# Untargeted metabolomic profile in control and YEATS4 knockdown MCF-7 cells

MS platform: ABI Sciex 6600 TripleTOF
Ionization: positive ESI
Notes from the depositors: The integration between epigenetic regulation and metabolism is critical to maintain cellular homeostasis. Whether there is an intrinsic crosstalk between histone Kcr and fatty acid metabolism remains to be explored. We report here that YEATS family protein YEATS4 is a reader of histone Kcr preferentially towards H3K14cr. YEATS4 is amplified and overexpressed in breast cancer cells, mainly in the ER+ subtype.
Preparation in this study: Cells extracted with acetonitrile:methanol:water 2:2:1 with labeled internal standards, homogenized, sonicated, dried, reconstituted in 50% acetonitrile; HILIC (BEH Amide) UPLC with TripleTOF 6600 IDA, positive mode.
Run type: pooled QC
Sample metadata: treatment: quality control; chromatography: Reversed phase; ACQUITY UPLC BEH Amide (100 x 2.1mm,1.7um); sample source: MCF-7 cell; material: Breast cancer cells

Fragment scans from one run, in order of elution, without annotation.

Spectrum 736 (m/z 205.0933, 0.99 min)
87.0483 100
91.0585 17
96.9607 17
97.8818 17
99.0280 17
104.9040 17
105.0293 17
110.0216 17
111.0485 17
115.8533 17
116.0591 32
117.1381 17
118.0678 48
119.9274 17
121.9908 17
131.9416 17
133.0497 17
134.0485 32
134.8486 17
134.9972 17
135.1001 17
139.0622 17
140.1365 17
141.9943 17
144.0869 17
146.0793 17
147.9400 17
149.0309 32
150.1430 17
155.1277 17
155.8497 17
156.0041 17
162.1331 32
174.1143 32
187.9629 32
190.0766 32

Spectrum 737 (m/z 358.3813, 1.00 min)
59.0491 2
70.0667 4
71.0856 2
87.0509 6
88.0819 6
89.0620 3
106.0876 6
131.0761 2
133.0918 2
147.1582 1
148.8577 1
151.1382 1
157.9904 1
158.1883 1
175.1022 3
183.0399 2
183.7993 1
184.8334 1
187.0718 1
189.1574 1
191.0913 1
195.1300 2
196.1601 1
196.8949 1
197.1415 1
197.9019 1
200.1960 1
283.9219 2
301.2083 1
304.8682 1
305.0989 1
314.3539 2
328.1390 2
340.3688 7
341.1185 3
358.3823 100

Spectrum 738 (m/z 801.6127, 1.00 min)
184.0795 100
185.0857 12
358.3823 7

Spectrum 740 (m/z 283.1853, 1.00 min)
45.0344 94
57.0712 8
82.0744 8
89.0619 100
113.1388 4
114.9669 12
117.0801 4
120.0734 4
123.1560 4
123.9777 4
124.8744 4
133.0916 12
134.1231 4
135.0802 4
136.1063 4
137.0507 4
138.0627 4
139.8320 4
141.0378 4
146.0145 4
151.9113 4
153.0984 4
154.9577 4
155.1607 4
156.0144 4
157.0447 4
158.1350 4
159.9001 4
160.8202 4
161.1340 4
186.8467 8
203.1194 8
248.8262 8
260.1926 8
265.2839 8
266.2553 8

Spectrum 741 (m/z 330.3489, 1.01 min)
45.0344 3
57.0723 4
70.0643 5
71.0855 3
88.0765 10
89.0579 3
91.0530 3
98.9845 11
102.0958 3
106.0918 7
141.8501 1
144.1913 1
145.1124 1
146.0468 1
147.1596 1
147.8577 1
148.0492 1
149.0306 1
149.9052 1
159.8681 1
166.8733 1
167.1221 1
167.9735 1
187.0196 3
198.0875 1
202.2290 1
204.0458 1
204.8114 1
206.7710 1
212.8821 1
213.2698 1
242.2659 3
247.0801 3
286.3158 3
312.3383 14
330.3493 100

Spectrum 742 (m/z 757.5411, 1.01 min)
184.0792 100
185.0816 11

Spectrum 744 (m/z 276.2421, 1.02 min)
40.9488 12
44.0551 12
55.0531 18
57.0723 70
60.0446 12
71.0689 12
81.0692 18
84.0817 87
86.0962 30
88.0778 18
91.0570 51
97.1045 12
100.1147 18
102.0916 18
105.0723 98
106.0889 12
107.0944 12
111.0454 12
117.0710 87
119.0929 18
123.9339 12
129.0756 12
131.0856 12
139.0023 12
143.0964 12
151.0827 12
153.0062 12
153.8244 12
156.1004 12
157.1064 18
159.1174 18
165.1964 12
171.1301 12
173.1288 12
174.1344 12
258.2309 100

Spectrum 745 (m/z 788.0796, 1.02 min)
184.0792 100
185.0816 17

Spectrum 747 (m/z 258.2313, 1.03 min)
41.0073 4
45.0335 4
57.0692 4
70.0655 100
71.9735 4
84.0831 6
86.0989 6
89.0620 6
91.0652 6
105.0739 6
112.0548 4
117.0788 4
121.1045 4
130.0676 4
132.0820 4
143.1319 4
144.0835 34
161.1111 4
172.9054 4
207.0340 4
234.2747 4
258.2335 6

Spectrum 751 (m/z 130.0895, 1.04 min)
70.0667 100
77.0398 7
103.0568 5

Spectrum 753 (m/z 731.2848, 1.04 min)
184.0795 100
185.0819 9

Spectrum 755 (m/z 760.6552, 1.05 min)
184.0814 100

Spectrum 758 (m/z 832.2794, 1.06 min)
184.0793 100

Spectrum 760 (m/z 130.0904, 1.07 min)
70.0667 100

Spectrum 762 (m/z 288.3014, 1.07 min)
43.0553 4
55.0687 2
57.0713 3
70.0667 10
71.0879 6
85.1041 3
86.0962 2
88.0792 28
95.0480 2
102.0945 5
106.0933 12
123.1186 2
226.2605 2
244.2739 3
256.2700 10
270.2952 14
274.2862 30
288.3002 100

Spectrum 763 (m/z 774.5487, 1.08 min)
184.0793 100
185.0798 6

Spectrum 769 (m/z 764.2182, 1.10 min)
623.5319 100

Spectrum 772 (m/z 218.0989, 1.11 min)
88.0765 5
118.0722 9
144.0850 5
145.0803 100
200.2116 5

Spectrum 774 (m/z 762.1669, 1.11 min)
86.0988 4
184.0811 100
185.0816 23
186.0848 10
274.2815 6
621.5164 50

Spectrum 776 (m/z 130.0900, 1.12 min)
70.0666 100

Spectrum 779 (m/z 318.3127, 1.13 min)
70.0655 6
88.0765 16
102.0944 9
256.2721 100
300.2963 11
318.3151 70

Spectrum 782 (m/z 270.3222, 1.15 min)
43.0563 2
44.0496 4
45.0353 4
46.0673 6
57.0734 6
59.0545 2
60.0468 2
61.0529 2
65.9710 2
71.0867 6
75.0458 2
78.0645 2
81.0705 2
85.1054 8
89.0632 4
95.0863 2
97.0672 2
107.0843 2
109.9728 2
112.0622 2
119.0899 2
123.0578 2
148.8832 2
155.0837 2
162.0452 2
180.1082 4
194.8374 1
196.2169 1
196.9460 1
198.1410 1
199.0877 1
208.1029 2
214.0629 2
251.2730 2
259.2188 2
270.3206 100

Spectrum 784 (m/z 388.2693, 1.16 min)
45.0344 40
57.0723 5
71.0855 10
87.0455 7
89.0618 100
101.0604 9
111.0483 11
129.0612 34
133.0884 65
147.0693 4
177.1198 15

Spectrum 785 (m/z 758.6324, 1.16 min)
184.0811 100

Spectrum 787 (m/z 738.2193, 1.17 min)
597.5144 100

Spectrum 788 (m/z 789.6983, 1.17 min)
184.0792 100
185.0816 36
186.0848 23
597.5178 21
648.5291 7

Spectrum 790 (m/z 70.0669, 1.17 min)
40.0233 13
40.4870 15
40.5997 15
41.0379 31
41.6152 15
42.0132 15
43.0074 15
45.0240 13
46.0139 13
47.0531 15
47.1592 15
50.9751 13
53.0160 13
53.4456 15
54.9291 13
55.1021 15
55.9083 13
56.8146 13
57.3689 13
57.8212 13
58.4233 13
58.7202 13
59.8792 13
60.0381 13
61.8803 15
62.0020 13
62.4621 31
63.3706 15
65.1903 15
66.0224 13
68.0498 31
70.0667 100

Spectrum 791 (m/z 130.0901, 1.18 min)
70.0667 100

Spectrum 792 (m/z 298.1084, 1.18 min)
61.0112 7
70.0667 46
136.0654 100

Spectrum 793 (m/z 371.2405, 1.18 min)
55.0541 18
71.0879 18
83.0501 27
89.0606 27
101.0619 79
111.0439 45
129.0597 100
130.1268 9
132.9815 9
136.0670 27
143.0629 9
145.9127 9
146.0757 9
147.0694 18
153.1159 9
153.9936 9
154.8616 9
156.1777 9
163.9471 9
164.1613 9
171.0824 9
172.8092 9
177.1424 9
193.2107 9
194.7766 9
197.1354 9
201.9155 9
203.2297 9
214.9335 9
267.0035 18
268.2727 18
298.3562 18
310.3175 18
326.3488 18
355.0931 18
367.0430 18

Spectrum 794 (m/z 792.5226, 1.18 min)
184.0793 24
651.5609 100

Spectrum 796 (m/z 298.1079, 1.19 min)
61.0112 6
136.0654 100

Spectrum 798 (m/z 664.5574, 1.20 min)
184.0794 100
523.4789 16
552.3488 5
608.4097 14

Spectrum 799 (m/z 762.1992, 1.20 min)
184.0794 100
185.0818 18
186.0831 9
621.5100 37

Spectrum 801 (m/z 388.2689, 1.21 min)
45.0344 32
89.0620 100
129.0582 9
133.0902 51
177.1182 10

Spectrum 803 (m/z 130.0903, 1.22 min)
70.0667 100

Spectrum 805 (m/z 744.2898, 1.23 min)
184.0794 100
603.5594 10

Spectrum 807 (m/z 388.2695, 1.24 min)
45.0344 35
87.0482 4
89.0619 100
111.0454 4
129.0597 11
133.0901 52
177.1144 10

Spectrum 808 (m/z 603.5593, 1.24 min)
41.0397 1
55.0583 1
67.0564 2
69.0715 3
71.0868 1
79.0573 1
81.0718 2
83.0885 3
85.1016 1
89.0619 1
95.0863 5
97.1046 3
107.0887 1
109.1036 4
111.1195 4
121.1075 4
123.1155 2
133.0917 2
135.1212 3
137.1380 1
138.8351 1
149.1337 3
151.1588 1
158.9474 1
163.1545 2
165.1676 2
247.2504 4
265.0003 1
265.2612 14
315.2936 1
321.3011 1
379.8698 1
473.5249 1
479.2518 1
505.6144 1
603.5556 100

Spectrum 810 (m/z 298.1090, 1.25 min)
61.0112 5
136.0671 100
